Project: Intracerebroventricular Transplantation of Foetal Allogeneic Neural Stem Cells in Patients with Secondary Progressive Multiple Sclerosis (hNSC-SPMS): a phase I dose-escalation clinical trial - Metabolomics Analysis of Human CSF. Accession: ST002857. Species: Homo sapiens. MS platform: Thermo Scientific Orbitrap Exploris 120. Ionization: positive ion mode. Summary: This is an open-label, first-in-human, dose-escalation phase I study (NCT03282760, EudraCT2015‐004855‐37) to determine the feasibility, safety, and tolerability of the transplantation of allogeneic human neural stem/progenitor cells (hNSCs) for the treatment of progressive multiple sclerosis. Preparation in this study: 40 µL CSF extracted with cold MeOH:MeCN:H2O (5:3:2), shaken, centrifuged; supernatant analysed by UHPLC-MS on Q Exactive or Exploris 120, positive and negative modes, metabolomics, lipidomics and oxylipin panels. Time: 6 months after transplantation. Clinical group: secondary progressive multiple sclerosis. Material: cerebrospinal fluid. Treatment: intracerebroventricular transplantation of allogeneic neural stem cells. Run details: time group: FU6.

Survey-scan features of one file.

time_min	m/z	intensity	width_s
3.82	115.5174	2.7e5	2
3.82	422.2732	2.5e5	3
3.82	162.9844	2.4e5	2
3.82	134.9540	2.2e5	2
3.82	234.6336	2.0e5	5
3.82	72.9372	2.0e5	5
3.82	215.0082	2.0e5	2
3.82	187.9812	1.9e5	2
3.82	186.0004	1.9e5	2
3.82	154.4857	1.9e5	3
3.82	164.9813	1.5e5	5
3.82	397.3325	1.3e5	3
3.82	811.6697	1.2e5	4
3.82	760.5862	1.1e5	4
3.82	172.0055	7.6e5	4
3.82	285.8936	7.0e5	4
3.82	105.5201	6.6e5	3
3.82	200.0005	6.3e5	4
3.82	420.2898	4.5e5	3
3.82	169.9773	4.1e5	5
3.82	121.9580	3.9e5	4
3.82	96.5149	2.9e5	4
3.82	246.8624	2.5e5	4
3.82	272.9138	2.5e5	3
3.82	155.9745	2.5e5	4
3.82	77.0012	2.4e5	5
3.82	535.1706	2.2e5	6
3.82	122.5249	2.1e5	3
3.82	175.4801	1.8e5	4
3.82	127.9722	1.6e5	6
3.82	702.2140	1.5e5	6
3.82	310.9108	1.5e5	3
3.82	591.0690	1.5e5	4
3.82	483.2602	1.3e5	2
3.82	448.1168	1.0e5	3
3.83	142.9619	7.6e5	4
3.83	224.0117	7.1e5	4
3.83	302.9162	5.5e5	4
3.83	119.5230	4.8e5	5
3.83	122.9639	4.3e5	3
3.83	129.5357	3.8e5	5
3.83	248.1477	3.8e5	4
3.83	213.9462	3.6e5	4
3.83	96.9609	2.9e5	3
3.83	329.9187	2.7e5	4
3.83	132.9551	2.5e5	2
3.83	177.9813	2.3e5	4
3.83	296.5380	2.3e5	5
3.83	84.0809	2.2e5	6
3.83	193.5040	2.1e5	2
3.83	239.2371	2.0e5	4
3.83	254.6452	2.0e5	3
3.83	247.4678	2.0e5	7
3.83	118.0165	1.6e5	4
3.83	222.0325	1.4e5	4
3.83	317.8895	1.2e5	2
3.83	196.0168	7.1e5	4
3.83	234.1320	6.9e5	5
3.83	117.5301	4.2e5	4
3.83	123.9549	3.4e5	2
3.83	165.9829	3.3e5	6
3.83	201.9910	3.1e5	6
3.83	108.0152	2.8e5	5
3.83	313.9289	2.3e5	6
3.83	251.9346	2.2e5	5
3.83	297.0366	2.0e5	5
3.83	331.9147	2.0e5	4
3.83	405.8244	1.8e5	3
3.83	127.9795	1.6e5	5
3.83	152.4891	1.6e5	2
3.83	160.9696	1.5e5	5
3.83	119.5155	1.4e5	6
3.83	303.9042	1.4e5	3
3.83	224.9918	1.3e5	3
3.83	259.8941	1.3e5	2
3.83	341.9238	1.2e5	2
3.83	124.9776	9.4e4	2
3.83	137.9875	7.7e5	4
3.83	178.9907	6.9e5	6
3.83	200.9957	5.0e5	5
3.83	97.9689	4.4e5	4
3.83	359.8188	3.2e5	4
3.83	594.1585	3.0e5	20
3.83	172.9775	2.7e5	5
3.83	100.9321	2.1e5	3
3.83	111.5302	1.9e5	2
3.83	668.1775	1.8e5	5
3.83	456.1682	1.7e5	5
3.83	123.5233	1.4e5	2
3.83	137.9642	1.2e5	3
3.84	181.9959	3.6e5	5
3.84	407.8196	3.2e5	4
3.84	249.9390	2.6e5	5
3.84	140.9513	2.5e5	5
3.84	164.9939	2.4e5	3
3.84	67.9958	1.7e5	5
3.84	140.9812	1.7e5	2
3.84	140.0412	1.6e5	4
3.84	225.0606	1.4e5	4
3.84	108.0231	5.9e5	5
3.84	191.0012	2.5e5	6
3.84	196.9935	2.3e5	6
3.84	113.0293	2.2e5	4
3.84	96.0110	1.7e5	4
3.84	238.4626	1.6e5	5
3.84	133.0330	1.4e5	1
3.84	69.4953	1.1e5	3
3.85	131.0351	4.8e5	2
3.85	163.9839	2.8e5	4
3.85	131.0235	2.8e5	4
3.85	125.5356	2.7e5	4
3.85	117.0264	2.0e5	5
3.85	300.9207	1.7e5	4
3.85	130.1592	1.4e5	3
3.85	166.9801	1.2e5	2
3.85	298.0820	9.8e4	3
3.85	296.0380	5.8e5	5
3.85	125.5296	5.6e5	3
3.85	105.0164	4.5e5	3
3.85	150.9958	3.5e5	5
3.85	150.0142	3.3e5	11
3.85	125.9643	2.8e5	5
3.85	168.9987	2.7e5	4
3.85	129.9791	2.2e5	6
3.85	133.9747	1.5e5	5
3.85	160.9644	1.5e5	3
3.85	611.1686	1.2e5	4
3.86	154.9670	4.5e5	7
3.86	132.0037	2.6e5	11
3.86	166.9907	2.4e5	5
3.86	161.9696	1.4e5	3
3.86	190.0713	1.2e5	14
3.86	132.9754	9.3e4	1
3.86	300.0552	3.1e5	6
3.86	110.0090	2.2e5	2
3.86	595.1557	2.0e5	7
3.86	130.9665	1.1e5	4
3.86	610.1850	1.1e5	1
3.87	555.1764	4.0e5	28
3.87	193.9891	2.3e5	5
3.87	480.1574	1.7e5	3
3.87	631.1933	1.5e5	4
3.87	115.5222	1.3e5	2
3.87	272.2302	1.2e5	2
3.87	160.0055	1.2e5	2
3.87	138.4801	3.5e5	4
3.87	98.0163	2.7e5	2
3.87	448.1165	1.1e5	31
3.88	114.0215	1.9e5	2
3.88	165.9942	1.0e5	8
3.88	173.0301	4.9e5	12
3.89	174.9534	5.0e5	3
3.89	835.9822	3.9e5	4
3.89	786.8061	3.3e5	2
3.89	318.8867	3.3e5	4
3.89	834.8574	3.2e5	4
3.89	891.3795	3.1e5	1
3.89	786.8664	2.5e5	4
3.89	213.9829	1.3e5	4
3.89	955.1929	4.9e5	3
3.89	891.5121	4.7e5	2
3.89	953.9788	4.1e5	4
3.89	891.3125	2.9e5	1
3.89	834.9201	2.6e5	4
3.89	954.1210	2.5e5	3
3.89	955.4064	2.3e5	2
3.89	131.9299	2.2e5	3
3.89	954.3358	2.2e5	4
3.89	954.1932	2.0e5	4
3.89	903.0682	1.1e5	3
3.89	934.6129	9.8e4	2
3.89	120.5258	9.3e4	3
3.90	955.1204	5.0e5	4
3.90	955.0482	2.8e5	3
3.90	835.7936	2.6e5	5
3.90	835.1682	2.5e5	1
3.90	890.3808	2.5e5	5
3.90	890.2445	1.2e5	3
3.90	891.5791	3.0e5	4
3.90	954.0491	2.2e5	4
3.90	786.6297	2.2e5	2
3.90	890.4469	2.0e5	3
3.90	785.9237	1.9e5	2
3.90	836.1067	1.8e5	5
3.91	890.5133	2.5e5	2
3.91	955.4784	1.8e5	6
3.91	78.9991	1.3e5	3
3.91	241.8839	8.1e4	2
3.91	953.9080	3.6e5	1
3.91	834.9814	3.3e5	3
3.91	891.8465	1.9e5	3
3.91	743.0400	1.6e5	2
3.91	199.0294	1.3e5	15
3.92	891.7135	3.2e5	6
3.92	891.4462	3.2e5	1
3.92	282.9105	2.6e5	6
3.92	891.9129	1.8e5	3
3.92	786.7488	1.4e5	6
3.92	83.5359	1.2e5	8
3.92	891.6469	2.8e5	3
3.92	955.2640	2.4e5	3
3.92	947.7614	9.3e4	2
3.92	955.3355	3.2e5	5
3.92	556.1728	2.1e5	37
3.93	835.8556	2.8e5	4
3.93	785.8071	2.0e5	4
3.93	744.7720	8.4e4	1
3.93	835.9187	3.3e5	3
3.93	610.1846	8.1e4	10
3.94	140.0683	2.4e5	15
3.94	953.7632	2.0e5	2
3.94	954.4063	1.9e5	1
3.94	130.9583	6.1e4	4
3.94	955.4066	2.4e5	4
3.94	835.1061	2.0e5	2
3.94	955.5498	1.5e5	4
3.94	787.0409	1.3e5	5
3.94	98.0162	8.6e4	5
3.94	631.1929	6.8e4	19
3.95	891.7799	2.6e5	4
3.95	835.7316	2.2e5	4
3.95	575.1056	1.4e5	13
3.95	536.1659	1.2e5	8
3.95	147.9837	8.2e4	7
3.95	131.0218	6.9e4	3
3.95	562.1292	1.2e5	5
3.95	834.7940	1.0e5	2
3.95	956.4758	9.8e4	2
3.96	145.0353	2.9e5	26
3.96	340.2847	9.1e4	5
3.96	741.1959	6.2e4	9
3.96	93.0042	2.0e5	14
3.96	119.5145	8.7e4	5
3.96	338.3419	7.9e4	23
3.96	155.9873	6.0e4	2
3.97	953.8341	1.7e5	2
3.97	114.5170	1.3e5	8
3.97	903.0676	8.5e4	2
3.97	91.0276	8.4e4	12
3.97	101.0116	6.4e4	2
3.97	836.2911	9.3e4	3
3.97	102.5529	5.4e4	4
3.97	133.9747	7.6e4	8
3.98	554.1762	7.8e5	42
3.98	890.7131	1.4e5	1
3.98	557.1734	7.4e4	14
3.98	890.6467	9.9e4	3
3.99	132.0353	7.1e4	4
3.99	196.9936	5.4e4	8
3.99	891.2464	1.6e5	3
3.99	836.1678	1.3e5	1
3.99	155.9746	6.3e4	6
3.99	174.9567	5.1e4	7
3.99	131.0234	4.2e4	3
3.99	224.9919	4.1e4	2
4.00	785.8651	7.9e4	3
4.00	539.1466	6.7e4	16
4.00	501.0868	6.2e4	9
4.00	101.0116	5.7e4	2
4.00	142.9613	5.1e4	2
4.00	596.1560	6.0e4	13
4.01	113.5175	2.0e5	16
4.01	903.1443	6.1e4	3
4.01	104.0305	4.8e4	4
4.01	742.1965	4.0e4	2
4.01	96.0111	4.0e4	2
4.01	103.0087	6.8e4	9
4.02	786.8653	1.1e5	4
4.02	94.0035	8.4e4	11
4.02	98.0162	5.2e4	6
4.02	191.0012	4.2e4	5
4.02	96.9610	4.0e4	4
4.02	903.3019	6.3e4	4
4.02	503.1079	6.2e4	12
4.02	576.1063	4.5e4	10
4.03	221.0346	5.3e4	8
4.03	109.5155	3.9e4	2
4.03	903.0665	6.8e4	2
4.03	296.5381	5.4e4	7
4.04	100.1123	3.9e4	19
4.04	129.9790	3.9e4	8
4.04	101.0113	5.1e4	7
4.05	201.9835	4.7e4	10
4.06	91.0087	5.5e4	6
4.06	102.5530	6.3e4	5
4.06	132.0352	4.3e4	2
4.06	102.0096	1.2e5	17
4.06	119.0294	6.1e4	6
4.06	224.9918	4.3e4	10
4.08	122.0194	5.0e4	11
4.09	173.9886	6.6e4	14
4.09	147.9705	4.0e4	8
4.10	94.5469	5.8e4	7
4.10	234.9566	4.7e4	6
4.11	112.5197	1.6e5	3
4.11	74.0601	4.0e4	47
4.11	197.9924	6.2e4	16
4.11	78.9990	4.1e4	4
4.12	120.0257	4.2e4	8
4.12	83.0388	4.1e4	4
4.14	704.2118	4.8e4	18
4.14	200.9911	3.9e4	7
4.15	75.0998	6.4e4	12
4.15	227.9828	8.8e4	27
4.17	112.5197	1.1e5	2
4.18	119.0295	5.6e4	3
4.18	217.9985	4.2e4	22
4.19	112.5195	1.0e5	1
4.20	112.5196	9.3e4	1
4.21	200.9912	4.3e4	10
4.23	112.5196	1.1e5	1
4.24	112.5198	9.5e4	5
4.26	114.0171	4.7e4	7
4.28	116.9621	5.1e4	24
4.41	112.5197	7.0e4	9
4.46	270.9099	3.9e4	29
4.51	99.0138	3.3e5	2
4.51	110.5219	1.5e5	3
4.53	99.0138	3.0e5	1
4.54	101.0115	4.5e4	19
4.56	99.0138	2.5e5	2
4.58	112.5191	4.3e4	3
4.60	99.0139	2.6e5	4
4.60	110.5219	1.2e5	3
4.60	187.9593	4.7e4	16
4.63	249.9572	4.0e4	4
4.63	90.0085	1.2e5	3
4.65	110.5219	9.7e4	2
4.68	110.5218	9.6e4	2
4.70	110.5219	9.5e4	3
4.71	99.0138	2.3e5	3
4.73	120.5257	4.0e4	16
4.75	110.5218	9.1e4	2
4.75	90.0084	9.3e4	1
4.77	99.0139	2.0e5	3
4.77	90.0084	1.2e5	2
4.80	110.5218	6.9e4	4
4.81	90.0085	1.1e5	2
4.81	99.0139	2.2e5	9
4.84	148.9584	4.0e4	5
4.85	90.0084	9.8e4	2
4.85	110.5218	6.2e4	2
4.87	110.5218	5.0e4	2
4.92	110.5218	6.1e4	4
4.93	90.0085	8.4e4	2
4.96	99.0138	1.9e5	1
